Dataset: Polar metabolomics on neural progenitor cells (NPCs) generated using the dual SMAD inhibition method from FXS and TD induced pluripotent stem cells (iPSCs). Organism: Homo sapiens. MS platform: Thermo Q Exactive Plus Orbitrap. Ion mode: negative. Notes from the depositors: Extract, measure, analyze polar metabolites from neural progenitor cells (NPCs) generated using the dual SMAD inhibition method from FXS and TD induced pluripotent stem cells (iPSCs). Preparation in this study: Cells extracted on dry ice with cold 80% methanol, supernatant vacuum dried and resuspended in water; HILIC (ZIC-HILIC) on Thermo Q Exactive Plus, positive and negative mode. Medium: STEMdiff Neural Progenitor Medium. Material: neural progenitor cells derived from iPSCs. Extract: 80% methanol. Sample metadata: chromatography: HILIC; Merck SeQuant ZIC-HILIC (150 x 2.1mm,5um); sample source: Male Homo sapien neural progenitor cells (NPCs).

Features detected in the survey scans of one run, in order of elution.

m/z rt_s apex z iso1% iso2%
142.061 5 1.9e5 - - -
163.050 12 1.8e5 - - -
108.027 12 1.6e5 - - -
163.025 16 2.0e5 - - -
87.019 16 1.4e5 - - -
117.019 18 9.3e5 - - -
122.054 18 2.7e5 - - -
164.057 18 2.5e5 - - -
239.068 18 2.3e5 - - -
234.099 18 2.2e5 - - -
145.059 18 2.0e5 - - -
129.045 18 1.9e5 - - -
103.029 18 1.8e5 - - -
93.019 18 1.7e5 - - -
306.111 18 1.6e5 - - -
178.025 18 1.4e5 - - -
115.002 19 1.8e5 - - -
198.041 19 1.3e5 - - -
76.003 21 8.6e5 - - -
115.014 21 7.4e5 - - -
84.019 21 5.8e5 - - -
123.030 21 5.4e5 - - -
109.003 21 4.6e5 - - -
220.083 21 3.3e5 - - -
227.068 21 2.6e5 - - -
129.029 21 2.6e5 - - -
153.041 21 2.5e5 - - -
101.982 21 2.1e5 - - -
209.067 21 2.0e5 - - -
204.052 21 2.0e5 - - -
96.019 21 1.8e5 - - -
123.038 21 1.8e5 - - -
195.052 21 1.7e5 - - -
148.014 21 1.7e5 - - -
151.014 21 1.5e5 - - -
219.052 21 1.4e5 - - -
190.081 21 1.4e5 - - -
145.014 21 1.4e5 - - -
126.066 22 1.4e5 - - -
96.976 24 1.4e5 - - -
